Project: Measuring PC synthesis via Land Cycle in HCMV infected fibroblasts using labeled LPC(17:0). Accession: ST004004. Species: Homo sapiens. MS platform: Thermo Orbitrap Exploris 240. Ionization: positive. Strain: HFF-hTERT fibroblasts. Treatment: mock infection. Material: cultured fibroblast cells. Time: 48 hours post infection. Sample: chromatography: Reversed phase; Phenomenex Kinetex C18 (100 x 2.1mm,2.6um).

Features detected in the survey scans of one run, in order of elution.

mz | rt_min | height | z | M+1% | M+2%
492.4773 | 6.88 | 6.2e5 | 1 | 35 | -
532.4699 | 6.88 | 2.4e5 | - | - | -
510.4880 | 6.88 | 2.1e5 | - | - | -
415.2948 | 6.88 | 1.7e5 | - | - | -
494.4330 | 6.88 | 1.2e5 | - | - | -
392.3290 | 6.88 | 9.9e4 | - | - | -
998.2873 | 6.90 | 4.0e5 | 1 | 79 | 58
651.5668 | 6.90 | 2.7e5 | - | - | -
782.5599 | 6.90 | 2.6e5 | - | - | -
721.5496 | 6.90 | 2.2e5 | - | - | -
746.4699 | 6.90 | 1.8e5 | - | - | -
900.6371 | 6.90 | 1.5e5 | - | - | -
859.5271 | 6.90 | 1.5e5 | - | - | -
879.6583 | 6.90 | 1.1e5 | - | - | -
817.5429 | 6.90 | 8.1e4 | - | - | -
785.5294 | 6.91 | 2.6e5 | - | - | -
780.5732 | 6.91 | 1.7e5 | - | - | -
419.2428 | 6.91 | 1.4e5 | - | - | -
856.5909 | 6.91 | 1.2e5 | - | - | -
830.5293 | 6.91 | 1.1e5 | - | - | -
861.5448 | 6.91 | 1.1e5 | - | - | -
612.1806 | 6.91 | 9.7e4 | - | - | -
1054.7234 | 6.92 | 5.9e5 | 1 | 56 | -
617.5500 | 6.92 | 4.7e5 | - | - | -
1076.7059 | 6.92 | 3.9e5 | 1 | 72 | -
668.5821 | 6.92 | 3.7e5 | 1 | 55 | -
824.5417 | 6.92 | 3.3e5 | - | - | -
613.5144 | 6.92 | 3.2e5 | 1 | 43 | -
569.4772 | 6.92 | 2.5e5 | - | - | -
1159.9290 | 6.92 | 2.4e5 | 1 | 65 | -
766.5946 | 6.92 | 1.4e5 | - | - | -
812.5869 | 6.92 | 1.3e5 | - | - | -
788.5209 | 6.92 | 1.3e5 | - | - | -
531.4621 | 6.92 | 1.3e5 | - | - | -
484.3844 | 6.92 | 1.1e5 | - | - | -
702.5873 | 6.94 | 4.1e5 | - | - | -
877.5786 | 6.94 | 3.6e5 | 1 | 48 | -
734.5698 | 6.94 | 2.8e5 | - | - | -
819.5852 | 6.94 | 2.2e5 | 1 | 69 | -
846.5225 | 6.94 | 1.7e5 | - | - | -
